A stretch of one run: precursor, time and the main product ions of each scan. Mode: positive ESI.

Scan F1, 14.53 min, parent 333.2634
mz_values = np.array([204.2036,273.8179,279.2317,297.2421,315.2527])
intensity_values = np.array([8,10,14,96,100])

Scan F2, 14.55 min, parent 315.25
mz_values = np.array([204.2042,273.8179,279.2318,297.2421])
intensity_values = np.array([10,13,23,100])

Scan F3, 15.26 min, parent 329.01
mz_values = np.array([98.9842,174.9921,176.9890,204.2030,251.0000,252.0034,252.9969,273.8181,293.2108,311.2218])
intensity_values = np.array([12,33,15,10,54,6,100,13,6,12])

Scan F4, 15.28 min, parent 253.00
mz_values = np.array([56.8972,92.8960,98.9842,108.0151,130.0499,130.0538,133.0699,146.0181,174.9921,176.9890,182.0724,199.0466,204.1214,204.2066,208.0850])
intensity_values = np.array([5,5,100,6,6,4,6,5,69,71,5,7,11,44,5])

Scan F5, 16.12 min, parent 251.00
mz_values = np.array([98.9843,174.9922,199.0548,204.1221,204.2068])
intensity_values = np.array([79,100,5,6,23])

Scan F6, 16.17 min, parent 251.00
mz_values = np.array([98.9844,174.9923,199.0526,204.1224,204.2071])
intensity_values = np.array([73,100,4,4,23])

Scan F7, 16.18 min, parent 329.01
mz_values = np.array([98.9843,174.9922,176.9893,204.2056,251.0001,252.0040,252.9971,273.8180,311.2219])
intensity_values = np.array([13,31,16,11,56,7,100,14,5])

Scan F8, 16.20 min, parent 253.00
mz_values = np.array([64.9699,66.0520,78.9703,98.9843,121.1063,136.8492,146.9843,156.0993,174.9922,176.9892,177.2242,199.0539,201.2528,204.1235,204.2077,210.1243,225.8081,238.9390])
intensity_values = np.array([5,6,6,100,5,5,5,6,75,71,5,9,6,8,44,6,6,5])

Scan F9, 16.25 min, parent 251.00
mz_values = np.array([98.9843,174.9921,204.2073,204.2166])
intensity_values = np.array([74,100,19,5])

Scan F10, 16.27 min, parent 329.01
mz_values = np.array([98.9843,174.9921,176.9891,204.2094,251.0001,252.0034,252.9970,266.2473,273.8182])
intensity_values = np.array([13,31,15,10,52,7,100,5,11])

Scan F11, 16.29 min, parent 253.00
mz_values = np.array([58.0903,61.9028,62.9729,69.0397,79.1085,86.9176,98.9843,138.1663,146.9723,148.1645,161.8371,172.9161,174.9922,176.9893,204.1216,204.2067,233.8700])
intensity_values = np.array([5,6,6,5,4,5,100,5,5,5,6,6,65,66,10,41,5])

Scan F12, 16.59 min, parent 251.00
mz_values = np.array([98.9843,174.9922,204.1258,204.2103])
intensity_values = np.array([75,100,5,21])

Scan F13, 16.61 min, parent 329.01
mz_values = np.array([98.9842,174.9921,176.9891,188.1645,204.2106,251.0000,252.0034,252.9969,311.2209])
intensity_values = np.array([14,31,14,7,10,51,8,100,6])

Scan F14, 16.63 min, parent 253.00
mz_values = np.array([57.0845,64.9781,67.0686,89.0066,98.9843,107.9631,124.8366,140.0270,141.9953,151.9324,174.9921,175.9958,176.8968,176.9891,178.9618,199.0559,204.2102])
intensity_values = np.array([5,6,5,5,100,6,6,5,6,5,67,7,5,69,5,7,46])

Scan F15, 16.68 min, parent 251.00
mz_values = np.array([98.9844,174.9923,199.0612,204.1280,204.2131])
intensity_values = np.array([75,100,5,5,24])

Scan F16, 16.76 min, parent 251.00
mz_values = np.array([98.9843,174.9922,204.1263,204.2120])
intensity_values = np.array([71,100,5,20])

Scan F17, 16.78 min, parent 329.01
mz_values = np.array([98.9842,174.9919,176.9889,204.2106,250.9998,252.0034,252.9968,311.2206])
intensity_values = np.array([13,31,17,10,52,6,100,6])

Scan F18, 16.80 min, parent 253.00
mz_values = np.array([63.9002,76.9310,85.0644,98.9843,146.1593,174.9921,176.9892,182.9054,183.0892,194.1911,198.0623,204.1241,204.2090])
intensity_values = np.array([4,5,5,100,5,67,71,5,7,5,5,8,38])

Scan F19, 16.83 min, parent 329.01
mz_values = np.array([98.9843,174.9922,176.9892,204.2091,251.0001,252.0031,252.9971,311.2217])
intensity_values = np.array([13,32,15,10,55,6,100,4])

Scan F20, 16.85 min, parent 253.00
mz_values = np.array([56.0771,74.9323,98.9842,100.0373,101.0018,107.9669,110.9358,151.8453,168.0727,174.9921,176.9890,188.8758,199.0349,204.1257,204.2105])
intensity_values = np.array([6,5,100,6,6,6,6,6,5,63,80,6,6,10,46])

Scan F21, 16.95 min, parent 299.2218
mz_values = np.array([179.1793,189.1637,204.2097,207.1741,225.1848,243.1952,271.1694])
intensity_values = np.array([4,25,7,17,4,100,4])

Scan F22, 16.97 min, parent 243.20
mz_values = np.array([68.8907,75.8968,98.0487,162.8525,171.0993,175.1181,184.1863,199.0450,204.1270,204.2123,238.8337])
intensity_values = np.array([13,10,11,13,12,15,12,22,22,100,13])

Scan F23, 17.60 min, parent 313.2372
mz_values = np.array([209.1534,227.1642,241.1948,259.2054,277.2156,295.2263])
intensity_values = np.array([10,5,6,11,93,100])

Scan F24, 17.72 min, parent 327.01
mz_values = np.array([98.9842,174.9920,250.9998])
intensity_values = np.array([11,34,100])

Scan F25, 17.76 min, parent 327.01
mz_values = np.array([98.9842,174.9919,250.9997])
intensity_values = np.array([10,34,100])

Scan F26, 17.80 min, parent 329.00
mz_values = np.array([98.9843,174.9920,176.9890,251.0001,252.0034,252.9968])
intensity_values = np.array([18,37,19,54,7,100])

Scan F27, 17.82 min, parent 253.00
mz_values = np.array([98.9842,174.9920,175.9953,176.9889,204.2139])
intensity_values = np.array([100,66,4,69,5])

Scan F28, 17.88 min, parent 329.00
mz_values = np.array([98.9843,174.9921,176.9891,251.0001,252.0035,252.9969])
intensity_values = np.array([17,37,17,52,8,100])

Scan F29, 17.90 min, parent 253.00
mz_values = np.array([98.9843,174.9922,176.9891,204.2124])
intensity_values = np.array([100,67,67,9])

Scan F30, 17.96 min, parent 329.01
mz_values = np.array([98.9842,174.9920,176.9890,251.0000,252.0033,252.9968])
intensity_values = np.array([14,35,16,53,7,100])

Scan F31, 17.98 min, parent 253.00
mz_values = np.array([98.9843,174.9921,175.9953,176.9891,204.2120])
intensity_values = np.array([100,63,5,65,12])

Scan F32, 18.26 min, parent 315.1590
mz_values = np.array([139.0388,204.2113,259.1902,279.2314,297.2419])
intensity_values = np.array([100,5,4,14,16])

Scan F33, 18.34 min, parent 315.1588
mz_values = np.array([139.0388,223.2053,273.8177,279.2314,297.2419])
intensity_values = np.array([100,5,5,19,23])

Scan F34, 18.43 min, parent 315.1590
mz_values = np.array([139.0378,204.2083,223.2037,259.1881,279.2292,297.2397])
intensity_values = np.array([100,8,5,6,12,19])

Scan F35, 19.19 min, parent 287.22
mz_values = np.array([117.0546,124.9998,160.9764,162.9734,186.9919,188.9890,204.2133,222.9686,223.9721,224.9655,269.2107,273.8179])
intensity_values = np.array([52,20,16,7,25,13,7,53,8,100,6,8])

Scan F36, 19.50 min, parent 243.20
mz_values = np.array([60.0528,123.1162,139.0299,145.8672,165.8477,167.0517,174.9595,186.9894,204.1302,204.2143])
intensity_values = np.array([11,12,11,10,13,11,11,10,17,100])

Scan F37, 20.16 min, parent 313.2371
mz_values = np.array([95.0857,109.1013,121.1014,123.1171,133.1015,135.1171,137.1327,147.1170,151.1120,161.1325,193.1952,203.1794,204.2174,215.1643,221.1899,239.2008,273.8186,295.2266])
intensity_values = np.array([4,4,5,7,5,4,6,7,5,5,22,100,8,50,94,4,11,63])

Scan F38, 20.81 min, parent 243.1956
mz_values = np.array([123.1168,179.1791,189.1635,207.1739,225.1844,243.1949])
intensity_values = np.array([4,36,32,100,34,23])

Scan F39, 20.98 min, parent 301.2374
mz_values = np.array([117.0547,204.2164,273.8183])
intensity_values = np.array([100,11,12])

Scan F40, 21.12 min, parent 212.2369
mz_values = np.array([65.0125,67.0163,73.0580,90.9457,129.0086,137.0027,140.8827,167.9996,199.0445,204.1273,204.2125,212.2369])
intensity_values = np.array([6,5,5,6,5,6,6,6,6,11,50,100])

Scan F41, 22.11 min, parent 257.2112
mz_values = np.array([183.1378,193.1950,203.1792,204.2142,221.1896,239.2001,257.2107])
intensity_values = np.array([5,11,30,7,97,100,6])

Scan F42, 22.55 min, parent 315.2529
mz_values = np.array([117.0546,204.2164,259.1898,272.2907,272.3375,273.8178,284.0775,296.2298,297.2421])
intensity_values = np.array([100,18,14,4,4,6,5,24,7])

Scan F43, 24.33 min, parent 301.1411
mz_values = np.array([185.0708,199.0613,204.1332,204.2170,213.0660,244.9451,245.0780,251.9399,264.1035,265.7964,271.2254,273.8179,282.1205,283.2263,284.0784])
intensity_values = np.array([14,6,6,33,8,4,100,6,7,5,5,39,4,8,5])

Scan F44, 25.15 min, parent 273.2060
mz_values = np.array([139.1116,185.1170,203.1274,217.1431,259.1898])
intensity_values = np.array([5,10,32,55,100])

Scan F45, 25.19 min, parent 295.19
mz_values = np.array([133.0647,147.0440,171.0438,189.0544,189.0910,190.0575,204.2190,277.2156])
intensity_values = np.array([11,29,9,100,14,9,13,7])

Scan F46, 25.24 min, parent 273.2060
mz_values = np.array([139.1117,149.0960,185.1171,203.1274,217.1431,259.1899])
intensity_values = np.array([5,4,10,33,58,100])

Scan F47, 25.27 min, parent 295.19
mz_values = np.array([132.0551,133.0649,140.1059,147.0440,148.0475,171.0444,189.0543,189.0910,190.0579,191.8954,199.0660,204.1350,204.2216,228.9911,235.1118,238.2843,243.1277,273.8177,277.2162,279.1083,284.0778])
intensity_values = np.array([4,11,4,42,7,8,100,20,7,4,7,6,36,5,10,4,4,45,14,5,6])

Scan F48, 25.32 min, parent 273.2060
mz_values = np.array([139.1116,185.1171,203.1274,217.1431,259.1899])
intensity_values = np.array([4,9,31,56,100])

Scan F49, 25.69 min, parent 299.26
mz_values = np.array([71.0327,111.9706,113.0995,125.1183,133.8449,156.0829,199.0598,204.1375,204.2215,215.2497,218.0303,245.9077,251.9348,253.1105,263.2364,269.7381,270.1987,273.8182,273.9474,281.2472,284.0785,299.2579])
intensity_values = np.array([5,5,6,4,5,5,6,10,40,6,5,5,11,5,26,6,5,48,5,23,7,100])

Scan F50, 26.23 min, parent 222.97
mz_values = np.array([98.9843,124.9999,160.9765,204.2197])
intensity_values = np.array([13,17,100,13])

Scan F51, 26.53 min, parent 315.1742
mz_values = np.array([117.0698,193.1010,204.2171,259.1899,273.8178,297.1633,297.2419])
intensity_values = np.array([100,31,7,7,11,10,7])

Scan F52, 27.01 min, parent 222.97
mz_values = np.array([98.9844,125.0000,160.9766,204.2184])
intensity_values = np.array([10,14,100,16])

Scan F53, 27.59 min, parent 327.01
mz_values = np.array([98.9843,174.9922,204.2206,251.0002,273.8184])
intensity_values = np.array([7,32,13,100,16])

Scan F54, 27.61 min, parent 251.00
mz_values = np.array([55.0662,62.0575,63.0483,98.9844,101.1330,108.0662,108.9885,109.0339,145.9902,170.0733,174.9923,204.1370,204.2224])
intensity_values = np.array([5,5,5,78,5,5,5,5,5,6,100,9,52])

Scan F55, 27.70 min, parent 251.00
mz_values = np.array([57.0402,69.0014,73.9524,76.9528,98.9843,99.8885,136.8225,159.8331,174.9922,176.7849,190.1157,199.0485,204.1370,204.2212])
intensity_values = np.array([5,5,5,6,80,5,5,5,100,5,7,7,7,46])

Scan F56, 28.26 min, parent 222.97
mz_values = np.array([98.9841,124.9998,160.9764,204.2173])
intensity_values = np.array([11,13,100,17])

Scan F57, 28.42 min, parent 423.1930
mz_values = np.array([133.0651,204.2202,240.1524,273.8187,279.1746,280.1782,301.1567,302.1593,319.1677])
intensity_values = np.array([23,11,5,14,100,16,43,5,7])

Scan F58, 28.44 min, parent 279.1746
mz_values = np.array([133.0651,204.2149,204.2240,204.2349,264.1053,273.8186])
intensity_values = np.array([100,6,17,6,4,27])

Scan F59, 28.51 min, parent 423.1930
mz_values = np.array([133.0648,204.2186,239.1485,279.1740,280.1773,301.1562,302.1595,319.1661])
intensity_values = np.array([22,11,6,100,16,37,5,7])

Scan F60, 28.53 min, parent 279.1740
mz_values = np.array([75.9641,133.0648,134.0683,199.0675,204.1353,204.2025,204.2114,204.2198,204.2360,251.9455,264.1033,265.8731,273.8182])
intensity_values = np.array([4,100,6,7,6,6,10,26,6,6,6,4,41])

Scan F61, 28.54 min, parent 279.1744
mz_values = np.array([133.0648,145.1013,149.0233,155.0856,167.0339,173.0961,204.2168,205.0858,222.9682,261.1634,273.8183])
intensity_values = np.array([99,4,100,4,13,27,17,7,5,11,22])

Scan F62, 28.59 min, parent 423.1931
mz_values = np.array([133.0650,204.2157,239.1492,240.1527,273.8184,279.1745,280.1779,284.0791,301.1565,302.1596,319.1678])
intensity_values = np.array([24,21,6,4,24,100,14,5,43,6,7])

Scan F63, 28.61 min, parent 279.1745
mz_values = np.array([65.9192,72.9073,74.9040,91.0296,102.1409,130.9173,133.0651,133.9832,134.0674,159.9714,187.1077,188.9823,199.0677,204.1348,204.2098,204.2191,204.2368,226.2393,251.9453,273.8186])
intensity_values = np.array([8,7,7,6,6,6,100,6,6,6,6,6,9,9,18,43,7,6,10,73])

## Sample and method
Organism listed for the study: Bacteria
Instrument: LTQ Orbitrap
Sample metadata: medium: ISP-2 broth with sea salt; strain: isolate KP133; material: fermentation extract (cells and resin, ethyl acetate); method: LTQ Orbitrap positive mode
Dataset: Using molecular networking for microbial secondary metabolite bioprocessing
